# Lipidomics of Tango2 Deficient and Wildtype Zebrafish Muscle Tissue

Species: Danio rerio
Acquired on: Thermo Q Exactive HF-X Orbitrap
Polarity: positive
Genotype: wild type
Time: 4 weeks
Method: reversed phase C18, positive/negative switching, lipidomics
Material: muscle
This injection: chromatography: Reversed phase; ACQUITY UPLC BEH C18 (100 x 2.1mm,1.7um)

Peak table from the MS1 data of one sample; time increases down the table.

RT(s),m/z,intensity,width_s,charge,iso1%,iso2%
930,972.8052,3.8e6,15,-,-,-
930,867.7349,3.7e6,9,-,-,-
930,637.5186,3.4e6,7,-,-,-
930,1059.9120,3.4e6,11,-,-,-
930,560.4763,3.3e6,11,-,-,-
930,734.5675,3.3e6,9,-,-,-
930,1650.4526,3.1e6,16,-,-,-
932,561.5241,3.7e7,8,1,42,-
932,925.8169,3.4e7,9,-,-,-
932,806.5705,7.0e6,15,-,-,-
932,906.7607,6.4e6,15,-,-,-
932,1081.8995,5.7e6,7,1,90,70
932,946.7863,4.8e6,19,-,-,-
932,641.5499,4.8e6,16,-,-,-
932,796.7406,4.5e6,17,-,-,-
932,842.7254,4.0e6,17,-,-,-
932,1058.2981,3.6e6,11,-,-,-
932,1002.8505,3.3e6,15,-,-,-
932,832.7391,3.2e6,12,-,-,-
932,1647.4513,3.2e6,9,1,112,-
933,647.5974,6.5e7,8,1,47,-
933,643.5663,6.3e7,8,1,52,-
933,947.8038,3.1e7,8,1,83,-
933,834.7920,2.0e7,7,1,66,-
933,635.5935,1.3e7,17,-,-,-
933,587.5399,9.5e6,8,-,-,-
933,589.5550,9.2e6,7,-,-,-
933,963.7781,9.0e6,8,1,65,-
933,984.0455,7.4e6,7,-,-,-
933,1736.5191,7.4e6,5,-,-,-
933,585.4880,7.4e6,9,-,-,-
933,1044.8990,6.1e6,16,1,61,-
933,1573.4279,4.6e6,16,1,72,-
933,665.6562,2.8e6,9,-,-,-
933,533.4937,2.8e6,5,-,-,-
934,621.5818,5.4e7,11,1,49,12
934,535.5090,3.6e7,7,1,43,-
934,563.5396,1.8e7,12,1,42,-
934,860.8109,1.6e7,8,1,56,-
934,975.8370,1.1e7,9,-,-,-
